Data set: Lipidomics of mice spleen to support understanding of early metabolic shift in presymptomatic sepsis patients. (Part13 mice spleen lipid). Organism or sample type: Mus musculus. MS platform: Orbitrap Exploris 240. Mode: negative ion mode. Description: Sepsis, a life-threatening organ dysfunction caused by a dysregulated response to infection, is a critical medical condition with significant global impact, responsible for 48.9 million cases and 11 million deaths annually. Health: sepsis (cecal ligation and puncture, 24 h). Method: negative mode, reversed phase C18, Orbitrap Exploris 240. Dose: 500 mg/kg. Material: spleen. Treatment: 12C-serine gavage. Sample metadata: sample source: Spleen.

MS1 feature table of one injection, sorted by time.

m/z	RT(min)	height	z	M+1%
867.131	6.32	1.4e5	-	-
720.192	6.32	1.4e5	-	-
203.087	6.33	9.2e5	-	-
871.533	6.33	5.2e5	1	50
1369.351	6.33	5.2e5	1	63
831.043	6.33	4.0e5	-	-
773.068	6.33	3.7e5	1	68
1367.351	6.33	3.5e5	1	101
878.076	6.33	3.3e5	1	41
868.047	6.33	3.2e5	1	82
639.127	6.33	3.1e5	-	-
742.154	6.33	2.7e5	-	-
754.178	6.33	2.0e5	-	-
842.146	6.33	1.6e5	-	-
762.529	6.33	1.3e5	-	-
227.492	6.33	1.3e5	-	-
756.175	6.34	5.0e5	1	73
841.072	6.34	2.3e5	1	60
768.188	6.34	2.3e5	-	-
769.189	6.34	1.9e5	-	-
849.121	6.34	1.8e5	-	-
850.121	6.34	1.7e5	1	61
221.025	6.35	3.1e5	-	-
817.071	6.35	2.5e5	-	-
937.124	6.35	1.8e5	-	-
753.540	6.35	1.8e5	-	-
808.512	6.35	1.5e5	-	-
804.103	6.35	1.3e5	-	-
727.107	6.36	9.0e5	1	73
952.051	6.36	8.6e5	1	66
893.155	6.36	7.9e5	1	78
933.125	6.36	6.3e5	1	88
894.547	6.36	6.3e5	1	60
256.955	6.36	5.6e5	-	-
944.020	6.36	4.3e5	1	56
1024.505	6.36	2.6e5	-	-
942.022	6.36	2.4e5	1	77
962.535	6.36	2.2e5	-	-
885.550	6.36	2.1e5	1	53
805.104	6.36	1.4e5	-	-
963.078	6.37	4.6e5	1	72
956.517	6.37	3.9e5	1	43
853.134	6.37	3.3e5	1	56
880.153	6.37	2.7e5	-	-
816.531	6.37	2.6e5	-	-
812.544	6.37	1.9e5	1	65
884.518	6.37	1.6e5	-	-
857.130	6.37	1.5e5	-	-
1038.079	6.37	1.5e5	-	-
878.522	6.37	1.3e5	-	-
1028.049	6.38	2.5e5	1	100
931.148	6.38	2.4e5	1	73
1007.148	6.38	2.3e5	1	86
803.101	6.38	1.8e5	-	-
843.543	6.39	1.9e5	-	-
712.492	6.41	4.1e5	1	41
493.242	6.41	2.5e5	-	-
502.138	6.41	1.9e5	-	-
255.822	6.41	1.8e5	-	-
229.874	6.41	1.6e5	-	-
239.949	6.41	1.5e5	-	-
303.939	6.41	1.4e5	-	-
225.897	6.41	1.4e5	-	-
219.845	6.42	7.6e5	-	-
215.868	6.42	3.4e5	-	-
341.049	6.42	2.7e5	-	-
784.512	6.42	2.2e5	1	49
217.866	6.42	2.1e5	-	-
261.892	6.42	2.0e5	-	-
229.921	6.42	1.8e5	-	-
263.889	6.42	1.4e5	-	-
299.002	6.44	2.4e5	-	-
231.917	6.44	1.3e5	-	-
492.109	6.44	1.2e5	-	-
257.819	6.45	2.0e5	-	-
207.837	6.46	4.3e5	-	-
205.840	6.46	4.1e5	-	-
209.834	6.46	1.4e5	-	-
221.842	6.47	5.0e5	-	-
378.918	6.48	1.4e5	-	-
831.043	6.51	4.7e5	-	-
774.143	6.51	2.4e5	-	-
871.561	6.51	1.9e5	-	-
888.051	6.51	1.6e5	-	-
869.554	6.52	1.1e6	2	53
773.533	6.52	9.8e5	1	45
817.072	6.52	7.3e5	-	-
806.041	6.52	4.5e5	-	-
833.042	6.53	5.6e5	1	43
771.146	6.53	5.0e5	-	-
864.164	6.53	3.9e5	1	77
736.492	6.53	3.5e5	-	-
1420.264	6.53	3.3e5	1	112
785.097	6.53	2.2e5	-	-
841.071	6.55	7.0e5	1	54
754.178	6.55	6.2e5	-	-
773.144	6.55	4.7e5	-	-
863.163	6.55	3.3e5	-	-
851.123	6.55	2.9e5	-	-
813.191	6.55	2.1e5	-	-
